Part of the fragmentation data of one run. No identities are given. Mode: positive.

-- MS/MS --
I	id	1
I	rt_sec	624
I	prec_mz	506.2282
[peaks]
244.129|1000
467.232|301
506.231|298
454.186|226
339.161|208
155.079|162
70.067|156
268.132|153
486.347|150
467.213|92
188.092|82
491.202|75
468.222|74
311.120|67
311.169|67
388.189|67
171.073|67
159.083|64
189.087|64
302.135|59
294.167|58
127.091|57
286.136|57
479.211|56
260.113|55
442.159|54
436.175|53
242.118|53

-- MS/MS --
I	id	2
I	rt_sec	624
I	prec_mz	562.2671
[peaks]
329.163|1000
260.126|762
357.186|595
499.285|469
500.227|411
261.124|318
432.703|300
358.180|273
427.212|271
434.934|219
432.202|218
490.225|174
414.206|160
409.214|159
70.069|132
432.716|109
432.736|109
171.076|103
383.678|103
383.161|103
358.207|99
357.161|99

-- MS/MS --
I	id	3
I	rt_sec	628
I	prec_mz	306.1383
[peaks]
219.065|1000
219.177|708
197.129|549
205.100|413
188.066|379
288.040|376
261.120|358
288.134|302
260.034|280
261.137|249
70.070|225
173.065|213
260.068|204
265.002|180
208.103|165
201.050|151
172.992|146
260.873|128
248.031|124
288.259|107
283.101|106
233.013|96
188.015|92
188.026|87
172.010|83
218.021|82
289.169|81
259.991|76

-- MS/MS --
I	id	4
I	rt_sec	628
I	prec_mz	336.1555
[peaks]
171.078|1000
189.086|860
248.041|821
294.993|477
223.106|467
318.119|372
86.063|258
130.071|238
223.118|208
318.144|186
172.982|91
167.809|90

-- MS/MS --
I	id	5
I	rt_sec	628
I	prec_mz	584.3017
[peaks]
286.140|1000
414.166|831
584.306|330
343.161|240
368.228|164
189.086|119
414.222|76
283.136|68
396.218|62
242.111|59
226.120|59
155.083|58
509.276|45
143.118|42
300.119|40
283.156|39
566.273|38
171.075|33
172.104|32
271.172|31
299.168|31
323.194|29
325.088|27
396.238|26
268.140|25
127.091|24
171.114|22
228.133|21

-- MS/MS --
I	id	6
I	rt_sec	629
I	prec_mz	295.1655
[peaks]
136.076|1000
166.088|271
207.021|149
120.082|146
249.131|94
277.155|86
249.158|82
250.139|74
236.115|68
193.068|62
277.165|62
229.123|56
278.092|49
86.096|48
207.068|43
186.103|40
278.123|37
149.069|36
259.043|36
231.112|34
278.137|29
91.053|28
158.976|28
277.130|25
277.217|25
265.191|24
206.100|21

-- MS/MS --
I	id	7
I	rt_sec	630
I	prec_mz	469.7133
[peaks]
469.711|1000
438.196|568
147.077|476
339.162|358
372.188|312
454.240|302
452.191|293
307.667|241
187.065|233
372.205|219
315.175|194
373.201|188
415.809|165
171.069|164
159.081|153
341.142|150
442.226|136
432.243|135
268.122|133
342.146|120
330.155|118
300.116|112
296.157|111
450.182|103
143.114|102
436.199|101
245.162|101
242.125|101

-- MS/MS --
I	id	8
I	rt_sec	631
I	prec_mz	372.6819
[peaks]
357.068|1000
268.998|410
266.998|98
268.001|75
73.048|57
283.048|56
287.011|36
189.085|25
282.042|24
256.168|24
355.067|23
149.045|21

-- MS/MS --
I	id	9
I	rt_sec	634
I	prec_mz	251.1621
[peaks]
205.097|1000
139.039|372
205.048|200
251.160|117
149.026|111
177.054|99
233.136|97
120.080|95
233.188|86
121.025|77
177.110|70
163.069|57
158.972|53
75.026|51
178.112|44
195.102|39
101.056|33
133.082|32
145.049|31
174.999|31
157.997|29
205.062|27
120.061|26
233.092|21
233.159|21
216.079|21

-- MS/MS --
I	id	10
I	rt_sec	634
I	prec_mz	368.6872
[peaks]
187.108|1000
127.086|947
244.129|681
171.078|671
129.103|565
249.148|516
329.203|508
70.068|495
311.173|494
268.136|458
339.177|458
155.080|426
297.156|322
325.152|309
244.148|292
334.188|284
228.127|235
272.177|205
255.153|199
101.070|188
129.111|177
325.163|168
168.081|161
281.050|156
254.144|149

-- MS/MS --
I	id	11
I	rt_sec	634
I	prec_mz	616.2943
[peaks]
373.210|1000
284.162|305
499.251|193
527.248|188
509.251|152
616.301|120
598.263|98
171.079|89
527.280|79
386.175|79
188.102|76
256.162|58
203.135|55
396.164|53
355.200|43
414.166|43
414.208|39
260.123|37
302.172|35
499.205|34
357.147|33
396.149|30
343.125|28
327.195|28
286.110|26
481.251|25
480.175|25
430.229|24

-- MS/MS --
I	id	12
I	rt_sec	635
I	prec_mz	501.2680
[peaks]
331.156|1000
260.122|333
483.369|151
313.155|123
212.111|121
155.080|118
242.154|107
342.211|89
483.271|80
373.180|79
247.114|59
343.200|42
483.204|40
195.086|38
143.120|38
370.226|35
368.152|35
338.138|34
269.169|30
471.232|30
463.139|30
403.149|28
203.105|26
344.159|25
313.135|24
70.067|22

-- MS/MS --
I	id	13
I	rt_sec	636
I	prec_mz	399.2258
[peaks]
399.231|1000
286.144|274
229.155|116
239.171|57
296.120|50
70.069|43
341.022|37
381.222|35
187.106|31
173.098|30
287.139|27
187.070|21
353.224|21
327.134|20
268.130|19
382.226|18
155.076|17
335.097|16
302.084|16
295.112|15
155.085|15
171.079|15
116.071|15
141.070|14
384.191|13
381.177|13
239.157|13
358.150|13

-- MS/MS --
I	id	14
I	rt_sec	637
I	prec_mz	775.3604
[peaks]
775.355|1000
187.108|165
679.379|133
582.285|129
244.130|128
736.375|124
679.336|123
680.354|92
431.217|85
760.329|84
759.348|80
412.219|76
737.373|70
736.329|70
737.419|54
766.355|53
651.765|47
686.309|44
651.276|39
629.232|39
749.361|36
412.201|36
682.297|35
493.271|34
766.847|33
550.258|31
760.357|30
759.317|30

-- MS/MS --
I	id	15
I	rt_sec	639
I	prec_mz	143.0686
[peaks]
125.061|1000
143.073|540
69.072|499
97.068|305
125.094|140
97.102|74
79.053|74
75.028|74
73.067|68
115.077|64
71.052|51
84.963|37
107.084|31
98.972|30
86.101|28
124.972|22

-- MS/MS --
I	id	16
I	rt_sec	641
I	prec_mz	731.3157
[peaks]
731.319|1000
401.202|455
458.219|313
284.123|178
587.260|156
539.213|140
614.260|126
695.287|119
458.241|109
227.098|97
383.196|97
596.246|94
521.190|75
578.233|73
713.280|66
713.310|66
413.156|56
569.259|56
603.262|54
476.188|54
695.322|51
539.182|48
614.231|48
341.142|46
227.112|46
551.254|45
395.158|44
155.078|43

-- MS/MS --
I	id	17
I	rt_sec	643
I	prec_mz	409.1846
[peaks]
205.098|1000
177.105|105
120.081|78
391.134|46
347.135|31
160.079|29
132.083|23
131.046|23
280.033|22
249.064|21

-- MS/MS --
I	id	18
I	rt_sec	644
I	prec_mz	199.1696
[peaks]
111.115|1000
153.065|304
69.072|258
157.980|109
157.058|54
181.090|39
181.048|39
153.130|36

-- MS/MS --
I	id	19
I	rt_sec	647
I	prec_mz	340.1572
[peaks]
323.171|1000
280.113|151
155.072|127
301.149|59
169.092|59
173.079|45
217.097|33
70.068|33

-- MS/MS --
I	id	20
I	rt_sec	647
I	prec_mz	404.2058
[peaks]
187.108|1000
244.130|620
339.163|537
396.187|489
70.068|480
226.118|472
353.146|268
396.207|171
193.143|159
325.146|155
268.123|140
397.192|137
155.090|128
340.170|126
339.190|126
302.037|119
297.158|118
258.157|110
244.142|107
242.105|107
224.161|103
396.165|102
211.102|100
202.107|97
353.177|97
198.032|96
185.081|93
256.106|82

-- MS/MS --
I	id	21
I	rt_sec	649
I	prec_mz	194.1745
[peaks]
194.172|1000
152.066|388
175.922|368
152.081|228
177.117|197
176.157|147
147.954|135
135.096|129
166.106|95
152.075|91
159.083|47

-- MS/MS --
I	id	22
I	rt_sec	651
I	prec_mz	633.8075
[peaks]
446.200|1000
506.227|900
418.210|669
318.148|596
189.086|463
188.103|244
171.078|236
447.750|232
290.145|212
559.244|185
506.206|165
554.310|161
302.097|153
336.159|143
302.124|110
554.278|109
431.204|106
217.084|104
345.148|100
299.137|97
422.163|95
260.124|94
143.085|85
426.209|81
375.161|76
370.220|75
554.335|75
616.307|73

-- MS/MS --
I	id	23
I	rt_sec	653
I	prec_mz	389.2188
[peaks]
185.129|1000
356.067|582
205.099|426
355.081|211
223.059|202
149.042|179
383.202|171
331.112|136
267.991|122
197.133|105
177.095|101
227.145|94
223.081|93
120.079|83
225.117|75
343.139|69
318.123|67
281.059|65
273.114|64
356.090|60
86.096|46
327.179|45
304.125|43
228.984|38
207.026|36
343.100|23
297.081|21
70.070|21

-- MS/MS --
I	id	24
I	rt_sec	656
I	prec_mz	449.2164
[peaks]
265.105|1000
344.009|920
403.217|664
433.083|590
403.115|569
343.011|438
345.018|395
410.192|383
205.099|338
227.109|285
302.154|246
253.110|225
413.163|192
369.716|182
147.062|172
171.112|124
70.066|119
431.139|98
345.026|88
283.114|79
187.077|65
116.073|51

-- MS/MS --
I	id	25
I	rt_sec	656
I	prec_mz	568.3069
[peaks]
568.310|1000
398.205|656
453.248|455
341.180|281
425.261|162
283.144|159
226.120|143
383.992|138
396.229|128
550.306|120
155.080|118
368.228|104
351.196|102
384.141|97
173.090|83
272.169|76
507.270|74
212.105|65
425.240|58
354.120|57
392.174|56
382.213|55
341.214|54
354.185|51
255.158|51
215.148|45
435.225|44
335.173|43

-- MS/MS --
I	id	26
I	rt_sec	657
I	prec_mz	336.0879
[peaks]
336.088|1000
185.968|157
263.052|108
263.082|100
308.117|83
293.065|77
173.959|53
261.982|46
293.083|40
157.974|36
243.968|36
159.986|29
272.108|28
233.163|26
293.074|20
144.953|14
175.942|12
295.115|10
292.057|10
169.965|7

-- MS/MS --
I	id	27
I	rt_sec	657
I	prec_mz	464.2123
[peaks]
260.124|1000
464.212|134
171.077|102
227.137|68
431.088|55
336.149|41
189.091|37
86.060|28
375.175|26
446.166|22
418.171|22
343.010|21

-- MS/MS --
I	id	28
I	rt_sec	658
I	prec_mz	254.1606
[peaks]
163.063|1000
145.051|454
85.032|197
127.037|109
175.094|58
180.094|39
162.089|37

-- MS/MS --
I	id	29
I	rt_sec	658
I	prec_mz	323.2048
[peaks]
193.140|1000
323.208|645
143.095|409
316.216|349
245.152|245
216.126|205
273.158|170
235.163|153
123.117|114
165.109|111
305.110|93
305.156|93
206.145|86
302.197|81
176.088|71
184.141|63
265.113|54
202.100|47
265.095|43
188.991|37
156.102|33
195.124|28
123.080|22
259.040|21
158.976|21

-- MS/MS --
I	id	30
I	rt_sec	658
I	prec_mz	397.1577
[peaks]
397.161|1000
374.165|266
304.132|147
281.075|133
388.161|125
305.091|92
281.115|89
333.139|77
321.093|57
227.139|48
185.102|43
185.146|29
388.139|21
281.134|18

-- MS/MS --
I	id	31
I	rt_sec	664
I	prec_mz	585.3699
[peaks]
585.375|1000
284.187|177
184.170|106
385.271|56
485.288|46
399.227|21
285.180|15
415.188|11
467.347|11
202.107|8
166.160|8
445.253|8
229.157|6

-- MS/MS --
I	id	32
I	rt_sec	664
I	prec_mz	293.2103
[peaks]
193.140|1000
143.095|436
243.149|420
202.108|393
245.151|277
123.118|132
227.141|106
165.108|82
145.049|78
265.160|60
206.149|50
223.132|46
162.078|38
156.102|29
184.137|24
284.186|21

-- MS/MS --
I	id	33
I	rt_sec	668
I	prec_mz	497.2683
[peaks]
261.124|1000
183.150|251
497.270|184
351.086|116
211.139|106
212.154|86
364.086|75
481.247|57
185.958|53
381.159|51
260.123|47
288.008|44
184.166|44
70.067|44
238.120|40
227.135|39
374.191|38
363.075|37
175.113|35
291.037|33
480.220|29
453.248|28
187.106|27
420.237|27
171.082|26
299.134|23
247.047|21

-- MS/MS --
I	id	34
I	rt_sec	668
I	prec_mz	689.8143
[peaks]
270.149|1000
541.256|366
357.146|196
155.080|186
523.248|141
173.093|136
612.319|128
470.188|112
414.153|109
116.068|99
286.138|97
400.202|96
370.171|92
396.163|92
506.169|86
299.134|83
297.161|83
616.798|81
464.179|74
551.240|68
271.148|66
665.276|59
541.287|58
621.307|57
597.286|56
564.254|55
563.266|55
129.100|55

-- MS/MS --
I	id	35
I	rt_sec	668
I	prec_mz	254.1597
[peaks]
163.062|1000
145.051|379
254.160|232
127.039|94
85.031|61
162.079|43
180.099|29

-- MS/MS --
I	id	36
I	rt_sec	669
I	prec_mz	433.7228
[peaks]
414.205|1000
299.168|470
143.121|433
408.179|418
268.132|381
244.140|242
70.064|238
301.160|180
165.113|166
408.199|157
356.188|146
325.158|140
323.126|139
226.121|117
86.099|96
127.091|87
244.123|81
169.100|67
379.150|50
325.169|47
311.182|46
237.947|40

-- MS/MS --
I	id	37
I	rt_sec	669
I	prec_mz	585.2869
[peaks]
399.222|1000
229.154|311
485.286|114
202.107|97
184.170|67
359.173|42
567.284|41
302.201|36
286.172|29
284.177|28
324.218|24
286.193|24
381.199|23
286.144|23
187.108|20

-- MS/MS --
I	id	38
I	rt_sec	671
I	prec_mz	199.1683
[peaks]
111.117|1000
199.167|735
69.072|210
181.086|106
169.084|82
57.072|72
153.089|59
153.141|59
143.084|57
69.084|39
111.040|33

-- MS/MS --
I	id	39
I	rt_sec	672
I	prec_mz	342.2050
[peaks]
142.158|1000
342.208|247
296.122|237
100.113|37
296.174|32

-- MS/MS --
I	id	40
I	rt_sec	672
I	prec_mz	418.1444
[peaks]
372.094|1000
326.089|961
372.110|945
299.077|566
326.057|542
269.985|426
270.021|359
327.060|271
296.048|235
190.125|226
269.999|224
314.061|193
328.095|148
327.045|148
327.072|148
326.045|148
227.972|124
284.063|92
227.138|41

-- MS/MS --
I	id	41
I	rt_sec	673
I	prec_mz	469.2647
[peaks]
227.141|1000
243.134|397
197.130|251
168.174|90
469.269|84
309.132|79
286.197|65
345.245|60
411.167|59
423.179|40
225.113|39
132.099|31
339.206|30
225.129|27
286.147|22

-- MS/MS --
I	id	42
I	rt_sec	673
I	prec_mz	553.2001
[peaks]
327.064|1000
507.191|865
283.075|189
525.210|91
345.071|54
399.229|46
327.123|45
227.137|36
505.164|35
507.159|33
311.094|32
281.063|26
489.198|26
227.149|24
327.106|24
286.152|22
387.104|20

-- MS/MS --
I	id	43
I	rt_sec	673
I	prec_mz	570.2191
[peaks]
506.184|1000
450.121|483
326.054|305
552.217|238
524.192|112
269.998|98
463.144|68
241.999|67
365.110|63
327.060|59
344.078|57
280.046|56
468.114|55
524.238|52
488.179|50
283.012|43
552.260|41
252.065|39
468.151|35
478.209|34
287.143|33
435.151|32
283.082|31
570.211|29
552.166|29
366.108|25
236.999|25
407.105|25

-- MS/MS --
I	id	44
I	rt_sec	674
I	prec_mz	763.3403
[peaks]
311.091|1000
537.220|242
537.264|102
329.105|90
265.089|80
491.216|65
310.114|62
725.505|47
645.312|33
310.136|31

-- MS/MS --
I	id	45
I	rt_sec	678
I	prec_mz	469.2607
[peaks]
227.140|1000
243.135|558
197.129|291
168.138|146
168.176|145
302.197|111
309.137|71
225.121|70
132.104|35
411.183|26
199.149|25
129.065|23

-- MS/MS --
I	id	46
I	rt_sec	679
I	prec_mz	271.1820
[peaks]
271.180|1000
171.127|373
202.108|284
258.173|202
229.217|85
123.116|72
229.091|62
183.050|55
145.051|54
215.152|53
238.164|40
140.143|30
253.126|25
181.037|22
193.139|21
227.137|20
235.137|19
162.078|19
81.073|17
184.137|17
212.163|15
201.062|14
253.091|14
245.147|12
253.165|12
58.068|12
197.031|11
146.116|9

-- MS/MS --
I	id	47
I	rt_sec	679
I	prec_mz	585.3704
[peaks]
585.375|1000
359.180|215
491.215|144
227.138|116
359.682|67
385.271|48
284.187|48
402.214|28
265.087|28
202.108|24
246.114|23
492.217|21
485.357|17
102.091|16
467.341|13
302.200|11
473.205|11
509.226|10
286.141|10
228.139|9
368.184|6
467.368|6
184.170|5

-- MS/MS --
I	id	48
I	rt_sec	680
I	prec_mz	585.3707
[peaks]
585.376|1000
491.216|163
359.181|137
227.140|114
359.681|46
473.208|42
202.107|37
485.361|34
265.086|34
492.218|30
284.183|26
385.273|24
246.114|19
228.144|16
402.229|15
467.353|15
286.141|13
102.093|13
302.198|9
184.172|8
509.232|8
489.651|8
283.097|8
549.193|6
474.205|5

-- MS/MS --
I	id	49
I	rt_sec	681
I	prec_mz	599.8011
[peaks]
535.770|1000
536.286|218
472.207|170
414.241|167
504.188|153
487.248|132
244.166|109
535.272|106
226.118|102
396.223|100
311.089|85
414.224|81
374.042|81
472.272|78
544.239|70
543.333|70
502.216|67
486.724|66
129.103|61
415.215|61
227.137|60
328.147|54
487.170|53
449.169|51
427.213|50
536.268|42
70.067|41
290.147|41

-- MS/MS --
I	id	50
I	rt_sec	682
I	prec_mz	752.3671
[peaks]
586.287|1000
658.299|458
586.787|345
506.181|316
659.323|229
485.261|225
659.288|216
446.208|181
667.314|166
671.334|152
752.357|147
513.266|133
447.204|129
585.790|127
577.280|124
213.098|120
343.166|119
671.838|117
254.113|110
514.266|99
658.330|95
640.284|95
585.767|89
485.302|77
382.168|76
545.228|76
577.305|75
171.076|73

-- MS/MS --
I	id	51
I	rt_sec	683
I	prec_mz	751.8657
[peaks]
585.783|1000
586.284|762
658.306|695
670.850|448
658.269|380
576.768|324
513.256|310
667.302|289
272.127|221
467.248|201
495.252|197
485.262|195
665.351|192
648.806|190
506.185|178
446.195|177
171.074|177
659.286|167
143.120|155
666.811|144
400.184|140
576.807|134
513.280|126
171.110|122
683.397|122
666.789|120
513.300|116
503.224|104

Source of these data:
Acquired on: TripleTOF 5600
Sample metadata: method: TripleTOF 5600+ positive, Phenyl-Hexyl nanoLC; run type: pooled QC
Data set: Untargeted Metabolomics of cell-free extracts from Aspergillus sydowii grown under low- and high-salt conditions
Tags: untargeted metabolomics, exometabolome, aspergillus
